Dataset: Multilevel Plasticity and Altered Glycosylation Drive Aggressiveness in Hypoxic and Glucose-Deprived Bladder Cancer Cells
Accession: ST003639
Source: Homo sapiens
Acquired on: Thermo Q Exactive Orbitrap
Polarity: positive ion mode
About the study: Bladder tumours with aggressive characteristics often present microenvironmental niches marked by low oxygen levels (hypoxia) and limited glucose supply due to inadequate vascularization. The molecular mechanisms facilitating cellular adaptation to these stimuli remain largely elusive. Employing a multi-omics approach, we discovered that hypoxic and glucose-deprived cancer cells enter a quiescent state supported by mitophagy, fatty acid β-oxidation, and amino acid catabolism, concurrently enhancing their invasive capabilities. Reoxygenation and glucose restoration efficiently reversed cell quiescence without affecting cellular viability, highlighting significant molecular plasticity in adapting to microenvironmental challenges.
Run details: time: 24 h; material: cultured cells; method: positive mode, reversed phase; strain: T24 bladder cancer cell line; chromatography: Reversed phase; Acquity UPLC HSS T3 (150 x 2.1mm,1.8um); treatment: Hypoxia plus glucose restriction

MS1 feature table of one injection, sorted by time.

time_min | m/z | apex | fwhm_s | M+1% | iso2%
5.79 | 124.0760 | 7.2e4 | 23 | - | -
5.79 | 130.4920 | 6.9e4 | 23 | - | -
5.79 | 93.0705 | 6.8e4 | 13 | - | -
5.79 | 321.8989 | 5.7e4 | 20 | - | -
5.81 | 94.5460 | 2.4e5 | 293 | - | -
5.81 | 190.9793 | 1.1e5 | 289 | - | -
5.81 | 240.0680 | 9.4e4 | 8 | - | -
5.81 | 91.0548 | 9.1e4 | 13 | - | -
5.81 | 136.0385 | 9.1e4 | 16 | - | -
5.81 | 181.1587 | 8.0e4 | 40 | - | -
5.83 | 265.1223 | 2.7e5 | 9 | - | -
5.83 | 285.1671 | 1.3e5 | 95 | - | -
5.83 | 280.0977 | 1.2e5 | 8 | - | -
5.83 | 139.0753 | 8.4e4 | 99 | - | -
5.83 | 115.9578 | 6.7e4 | 20 | - | -
5.83 | 249.1448 | 6.6e4 | 5 | - | -
5.85 | 136.0173 | 1.8e5 | 62 | - | -
5.85 | 113.9599 | 9.9e4 | 72 | - | -
5.85 | 269.9211 | 9.8e4 | 63 | - | -
5.85 | 329.9329 | 8.7e4 | 62 | - | -
5.85 | 109.0111 | 8.1e4 | 235 | - | -
5.85 | 138.0912 | 6.7e4 | 21 | - | -
5.87 | 296.1621 | 2.8e5 | 8 | - | -
5.87 | 143.1259 | 1.2e5 | 419 | - | -
5.87 | 264.2143 | 1.2e5 | 5 | - | -
5.87 | 154.9838 | 1.1e5 | 62 | - | -
5.87 | 154.9848 | 9.7e4 | 17 | - | -
5.87 | 413.2661 | 6.1e4 | 14 | - | -
5.89 | 97.5343 | 8.0e4 | 43 | - | -
5.89 | 206.1175 | 6.9e4 | 21 | - | -
5.89 | 158.9488 | 6.7e4 | 9 | - | -
5.92 | 179.9857 | 7.3e4 | 20 | - | -
5.92 | 186.1854 | 6.9e4 | 11 | - | -
5.92 | 318.1182 | 6.0e4 | 8 | - | -
5.92 | 173.1731 | 5.9e4 | 5 | - | -
5.94 | 258.8969 | 8.8e4 | 58 | - | -
5.94 | 102.9707 | 8.1e4 | 62 | - | -
5.94 | 178.9459 | 7.4e4 | 26 | - | -
5.94 | 129.0528 | 6.4e4 | 27 | - | -
5.94 | 240.1805 | 6.3e4 | 19 | - | -
